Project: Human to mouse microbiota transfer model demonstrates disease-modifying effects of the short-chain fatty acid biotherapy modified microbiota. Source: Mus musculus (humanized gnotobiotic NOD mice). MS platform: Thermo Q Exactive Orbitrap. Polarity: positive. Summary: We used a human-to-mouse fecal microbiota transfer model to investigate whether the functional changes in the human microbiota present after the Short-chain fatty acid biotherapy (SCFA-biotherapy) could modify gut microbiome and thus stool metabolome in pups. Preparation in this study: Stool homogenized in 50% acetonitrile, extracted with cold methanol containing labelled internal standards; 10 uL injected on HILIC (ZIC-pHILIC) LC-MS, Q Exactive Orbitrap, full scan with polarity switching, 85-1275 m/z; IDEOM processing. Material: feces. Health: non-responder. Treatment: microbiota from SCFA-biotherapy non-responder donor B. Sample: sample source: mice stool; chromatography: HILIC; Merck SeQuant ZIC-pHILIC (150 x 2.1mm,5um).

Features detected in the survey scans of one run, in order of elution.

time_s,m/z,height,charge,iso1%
851,294.1671,3.0e6,-,-
851,409.1821,2.4e6,-,-
851,343.1484,2.2e6,-,-
851,371.1804,1.9e6,-,-
851,310.1766,1.7e6,-,-
851,391.1834,1.5e6,-,-
851,223.0927,1.5e6,-,-
852,426.1989,1.6e6,-,-
853,261.1447,1.1e6,-,-
855,258.2180,2.6e6,-,-
855,341.1702,2.5e6,-,-
855,240.1084,1.1e6,-,-
855,471.2102,1.1e6,-,-
856,387.1821,1.5e6,-,-
856,219.1346,1.3e6,-,-
857,295.1139,3.9e6,-,-
857,271.1289,3.3e6,-,-
857,318.1306,2.9e6,-,-
857,379.1838,2.7e6,-,-
857,313.1376,2.4e6,-,-
857,263.1240,1.7e6,-,-
857,150.0765,1.6e6,-,-
857,428.1779,1.5e6,-,-
857,199.0472,1.3e6,-,-
858,174.0878,3.4e6,-,-
858,417.1895,3.1e6,-,-
858,220.0256,2.2e6,-,-
858,275.1360,1.6e6,-,-
858,254.1504,1.2e6,-,-
858,386.1932,1.2e6,-,-
859,321.1295,2.7e6,-,-
859,233.1135,1.9e6,-,-
859,379.1512,1.9e6,-,-
859,394.2098,1.7e6,-,-
859,288.0752,1.4e6,-,-
859,344.1810,1.4e6,-,-
859,423.2250,1.2e6,-,-
859,385.2446,1.1e6,-,-
859,152.0380,1.5e6,-,-
859,88.0394,1.1e6,-,-
860,220.0821,4.1e6,-,-
860,311.1606,3.9e6,1,17
860,466.2303,1.5e6,-,-
860,242.0646,1.1e6,-,-
861,302.1705,3.4e6,1,17
861,278.1503,2.9e6,-,-
861,348.1459,1.6e6,-,-
862,384.2132,3.7e6,-,-
862,367.1707,2.2e6,-,-
862,377.1919,1.3e6,-,-
863,333.1646,2.3e6,-,-
863,285.1575,2.0e6,-,-
863,270.1537,1.6e6,-,-
863,418.1836,1.2e6,-,-
864,352.1872,4.1e6,-,-
864,253.1101,4.0e6,-,-
864,208.0723,4.0e6,1,14
864,332.1608,2.9e6,-,-
864,325.1762,1.8e6,-,-
864,259.0814,1.3e6,-,-
864,330.1038,1.3e6,-,-
864,359.1935,1.1e6,-,-
865,256.0932,4.3e6,1,14
865,255.0980,1.8e6,-,-
865,396.1507,1.2e6,-,-
866,279.1555,2.7e6,-,-
866,159.0768,2.6e6,-,-
866,398.2036,1.8e6,-,-
866,172.0609,1.5e6,-,-
866,430.1841,1.3e6,-,-
866,454.2190,1.2e6,-,-
867,277.0900,1.6e6,-,-
867,330.1749,1.2e6,-,-
868,236.1862,3.0e6,-,-
868,133.0691,2.4e6,-,-
868,212.0546,2.0e6,-,-
868,342.1672,1.3e6,-,-
868,313.1149,1.2e6,-,-
868,432.1730,1.1e6,-,-
869,289.1389,1.8e6,-,-
869,300.1561,1.1e6,-,-
870,356.1815,4.3e6,1,18
870,324.1560,2.7e6,1,21
870,266.0965,1.5e6,-,-
870,429.1990,1.5e6,-,-
870,178.0593,1.4e6,-,-
870,102.0550,3.0e6,-,-
870,249.1451,1.8e6,-,-
871,110.0714,4.6e6,-,-
871,228.0984,2.2e6,-,-
871,322.1391,1.6e6,-,-
871,262.0925,1.2e6,-,-
872,165.0885,2.1e6,-,-
873,329.1709,5.3e6,-,-
873,125.0762,3.8e6,-,-
873,220.1185,3.1e6,-,-
873,420.1642,1.6e6,-,-
873,339.1555,1.5e6,-,-
873,323.1449,1.1e6,-,-
875,398.1928,2.6e6,-,-
875,364.1886,2.4e6,-,-
875,355.1859,2.3e6,-,-
875,284.1350,1.4e6,-,-
875,337.1428,1.3e6,-,-
875,318.1169,1.1e6,-,-
876,343.1988,4.5e6,-,-
876,203.1032,3.6e6,-,-
876,272.1124,3.0e6,-,-
876,178.1081,2.9e6,-,-
876,218.1337,2.1e6,-,-
876,434.1661,1.9e6,-,-
876,421.1457,1.6e6,-,-
876,293.1711,1.3e6,-,-
876,280.1033,1.1e6,-,-
877,230.1127,3.4e6,-,-
877,431.1664,1.4e6,-,-
877,504.2221,1.1e6,-,-
878,427.1828,3.7e6,-,-
878,244.0933,1.4e6,-,-
878,452.1770,1.2e6,-,-
879,425.2401,1.8e6,-,-
879,204.0567,1.3e6,-,-
879,166.0868,1.2e6,-,-
879,448.1942,1.1e6,-,-
879,411.1701,1.1e6,-,-
880,344.1987,2.3e6,1,22
880,319.1980,1.8e6,-,-
880,359.1929,1.2e6,-,-
880,292.1395,5.1e6,-,-
880,202.0716,2.2e6,-,-
880,164.0922,1.8e6,-,-
880,226.0827,1.5e6,-,-
881,298.1766,3.8e6,-,-
882,216.0984,1.7e6,-,-
882,246.1453,1.4e6,-,-
882,211.1081,1.3e6,-,-
883,196.0822,1.5e6,-,-
883,355.1500,1.4e6,-,-
883,396.1879,1.3e6,-,-
885,194.1029,1.5e6,-,-
885,416.1567,1.1e6,-,-
886,323.1608,1.1e6,-,-
887,373.1602,3.2e6,-,-
887,253.1106,1.9e6,-,-
887,360.1673,1.6e6,-,-
887,308.1615,1.1e6,-,-
887,280.1660,1.1e6,-,-
888,145.0975,3.7e6,-,-
888,586.2836,1.4e6,-,-
889,272.1247,4.6e6,-,-
889,94.0622,4.2e6,-,-
889,314.1359,1.3e6,-,-
889,233.0637,1.1e6,-,-
890,282.1565,2.4e6,-,-
890,280.1399,2.0e6,-,-
890,153.0902,1.1e6,-,-
890,331.1262,3.3e6,1,24
890,294.1481,3.2e6,-,-
890,529.2631,2.6e6,1,32
890,292.0855,2.5e6,-,-
890,319.1487,1.9e6,-,-
890,317.1488,1.7e6,-,-
890,380.1829,1.3e6,-,-
890,258.1451,1.3e6,-,-
891,206.1028,5.3e6,-,-
891,410.1661,5.0e6,-,-
891,315.1546,4.9e6,-,-
891,361.1731,2.6e6,-,-
891,204.1238,1.6e6,-,-
891,331.1982,1.4e6,-,-
892,337.1607,4.8e6,-,-
892,259.1404,4.5e6,-,-
892,282.1076,4.2e6,-,-
892,285.1226,1.4e6,-,-
892,380.1556,1.4e6,-,-
892,186.0879,1.2e6,-,-
892,303.0685,1.1e6,-,-
892,454.2150,1.1e6,-,-
893,367.2228,3.5e6,1,26
893,302.1709,3.1e6,-,-
893,324.1559,2.4e6,-,-
893,228.1083,1.5e6,-,-
893,326.1718,1.4e6,-,-
894,154.0746,3.5e6,-,-
894,316.1874,3.0e6,-,-
894,419.2037,1.4e6,-,-
894,366.1761,1.3e6,-,-
895,351.1763,2.8e6,1,25
895,274.0922,2.5e6,-,-
895,376.1601,1.1e6,-,-
896,160.1085,3.2e6,-,-
896,268.1040,2.7e6,-,-
896,432.2463,2.2e6,-,-
896,289.1877,2.2e6,-,-
896,170.0440,1.2e6,-,-
897,232.1297,2.0e6,-,-
897,400.2081,2.0e6,-,-
897,132.1022,1.7e6,-,-
897,375.1888,1.6e6,-,-
897,242.0663,1.4e6,-,-
898,302.1476,3.4e6,-,-
898,349.2122,1.8e6,-,-
898,414.1394,1.4e6,-,-
898,403.1828,1.4e6,-,-
898,497.2618,1.3e6,-,-
899,293.1346,1.8e6,-,-
899,358.2095,1.5e6,-,-
899,271.1048,1.4e6,-,-
899,176.0559,1.4e6,-,-
899,545.2585,1.3e6,-,-
899,282.1203,1.2e6,-,-
899,148.0733,1.1e6,-,-
900,290.1359,5.0e6,1,16
900,283.1288,1.7e6,-,-
900,404.1554,4.3e6,1,29
900,369.2138,2.0e6,-,-
900,332.1824,1.7e6,-,-
901,393.1872,3.6e6,1,25
901,434.2139,3.3e6,-,-
901,466.2316,1.9e6,-,-
901,144.0659,1.3e6,-,-
901,346.2091,1.2e6,-,-
901,228.0516,1.2e6,-,-
901,169.0589,1.1e6,-,-
902,259.0930,1.3e6,-,-
902,225.0594,1.1e6,-,-
903,120.0658,3.8e6,-,-
903,190.1192,1.9e6,-,-
903,264.0482,1.7e6,-,-
903,142.0502,1.6e6,-,-
903,114.0552,1.1e6,-,-
904,206.0453,5.3e6,-,-
904,136.0640,3.8e6,-,-
904,453.2095,2.9e6,-,-
904,373.1733,2.4e6,-,-
904,421.1923,1.1e6,1,46
905,264.1083,4.3e6,-,-
905,231.1091,2.7e6,-,-
905,172.1085,1.4e6,-,-
906,245.1136,3.9e6,-,-
906,235.0928,1.7e6,-,-
906,136.5898,1.5e6,-,-
906,256.6216,1.2e6,-,-
907,172.0609,2.9e6,-,-
907,272.1723,2.0e6,-,-
907,303.1777,1.8e6,-,-
907,432.2099,1.5e6,-,-
908,312.0831,4.6e6,-,-
908,288.1210,2.5e6,-,-
908,285.1442,2.3e6,-,-
908,315.1679,1.8e6,-,-
908,319.1633,1.5e6,-,-
908,316.1626,1.3e6,-,-
909,359.1809,1.5e6,-,-
910,260.1244,2.1e6,-,-
910,296.1608,1.3e6,-,-
910,217.6172,1.2e6,-,-
911,342.1259,3.2e6,1,17
911,458.2656,2.8e6,-,-
911,250.0823,1.9e6,-,-
911,533.2937,1.3e6,-,-
911,352.1866,1.1e6,-,-
911,398.2025,1.6e6,-,-
911,255.1622,1.6e6,-,-
911,254.1504,1.3e6,-,-
911,255.0979,1.2e6,-,-
912,139.0555,1.6e6,-,-
913,311.1606,3.3e6,-,-
913,384.1502,1.7e6,-,-
914,245.2059,2.6e6,-,-
914,275.1358,2.6e6,-,-
914,134.0814,2.4e6,-,-
914,219.0980,2.3e6,-,-
914,286.1286,2.2e6,-,-
914,192.0872,1.9e6,-,-
914,446.1949,1.3e6,-,-
914,358.1011,1.2e6,-,-
915,118.0763,3.7e6,-,-
915,371.2294,3.1e6,1,31
915,255.1064,2.0e6,-,-
915,362.1921,1.4e6,-,-
915,347.1929,1.3e6,-,-
915,348.1642,1.1e6,-,-
915,415.1823,1.0e6,-,-
916,335.0642,4.1e6,-,-
916,387.1761,2.0e6,-,-
916,301.6486,1.4e6,-,-
917,313.1395,1.9e6,-,-
917,174.0878,1.5e6,-,-
917,116.0344,1.4e6,-,-
917,223.0932,1.0e6,-,-
918,376.1836,2.7e6,-,-
918,220.0287,1.2e6,-,-
919,331.1256,4.5e6,1,17
919,285.1573,1.3e6,-,-
919,336.0484,1.1e6,-,-
920,86.0601,2.4e6,-,-
920,386.2038,2.0e6,-,-
920,501.2295,1.6e6,-,-
920,344.2548,1.2e6,-,-
921,177.1003,3.7e6,-,-
921,404.2169,1.3e6,-,-
921,424.2188,1.1e6,-,-
921,130.0977,3.2e6,-,-
921,176.1163,2.6e6,-,-
921,279.1341,1.5e6,-,-
921,432.1731,1.2e6,-,-
921,405.1716,1.2e6,-,-
922,87.0441,5.0e6,-,-
922,119.0836,2.3e6,-,-
922,374.1447,1.9e6,-,-
922,118.1196,1.7e6,-,-
922,139.0685,1.5e6,-,-
922,125.0380,1.1e6,-,-
922,145.0499,1.1e6,-,-
923,118.0726,4.2e6,-,-
923,118.0980,2.9e6,-,-
923,284.1345,1.9e6,-,-
924,301.1389,4.5e6,-,-
924,373.1596,3.7e6,-,-
924,86.0602,2.8e6,-,-
924,268.1286,2.4e6,-,-
924,130.1593,2.1e6,-,-
924,247.1443,1.7e6,-,-
924,330.1393,1.6e6,-,-
924,118.0515,1.4e6,-,-
924,233.1250,1.3e6,-,-
924,460.2033,1.2e6,-,-
925,176.0910,3.4e6,-,-
925,176.0874,2.8e6,-,-
925,322.1867,1.9e6,-,-
925,176.1245,1.8e6,-,-
925,381.1802,1.5e6,-,-
925,325.1759,1.0e6,-,-
926,232.0457,2.4e6,-,-
926,266.0872,2.1e6,-,-
927,247.1657,1.6e6,-,-
928,447.2093,3.0e6,-,-
928,163.0605,2.8e6,-,-
928,329.1932,1.5e6,-,-
928,295.1143,1.2e6,-,-
928,371.1451,1.1e6,-,-
929,345.1652,5.3e6,1,27
929,234.1342,5.2e6,1,17
929,148.0972,5.0e6,-,-
929,126.0222,2.5e6,-,-
929,263.1243,1.6e6,-,-
929,508.2200,1.5e6,-,-
929,295.1659,1.3e6,-,-
929,408.2117,1.1e6,-,-
930,318.1303,3.0e6,-,-
930,331.1497,2.9e6,-,-
930,245.1866,2.9e6,-,-
930,262.1039,2.8e6,-,-
930,572.3129,2.3e6,2,68
930,291.1196,1.6e6,-,-
930,383.1800,1.5e6,-,-
930,208.1187,1.4e6,-,-
930,436.2300,1.3e6,-,-
931,184.0739,4.3e6,-,-
931,310.1768,3.4e6,1,19
931,495.2881,2.9e6,-,-
931,291.1551,2.9e6,-,-
931,216.0638,2.3e6,-,-
931,304.1032,1.5e6,-,-
931,701.4936,1.4e6,-,-
931,248.0591,1.2e6,-,-
931,254.0696,1.6e6,-,-
931,406.2193,1.5e6,-,-
931,166.0715,1.3e6,-,-
931,254.1504,1.1e6,-,-
932,265.0900,5.0e6,1,23
932,352.1606,3.5e6,-,-
932,469.2037,2.5e6,-,-
932,310.1139,2.4e6,-,-
932,458.2261,2.2e6,-,-
932,362.1443,2.2e6,-,-
932,128.0709,1.7e6,-,-
932,234.0978,1.5e6,-,-
932,380.1824,1.4e6,-,-
932,395.2177,1.1e6,-,-
932,375.1897,1.1e6,-,-
933,416.2148,4.9e6,-,-
933,248.1608,4.4e6,-,-
933,330.1188,1.4e6,-,-
933,245.1501,1.2e6,-,-
933,471.2467,1.1e6,-,-
933,162.0878,1.1e6,-,-
934,327.1551,2.8e6,-,-
934,368.1943,1.7e6,1,36
934,333.1779,1.7e6,-,-
934,302.1350,1.6e6,-,-
934,343.1132,1.2e6,-,-
935,283.1411,1.6e6,-,-
935,304.1513,1.4e6,-,-
936,191.0669,4.0e6,-,-
936,452.2151,1.6e6,-,-
936,224.0670,1.3e6,-,-
936,220.0822,1.2e6,-,-
936,218.1219,1.1e6,-,-
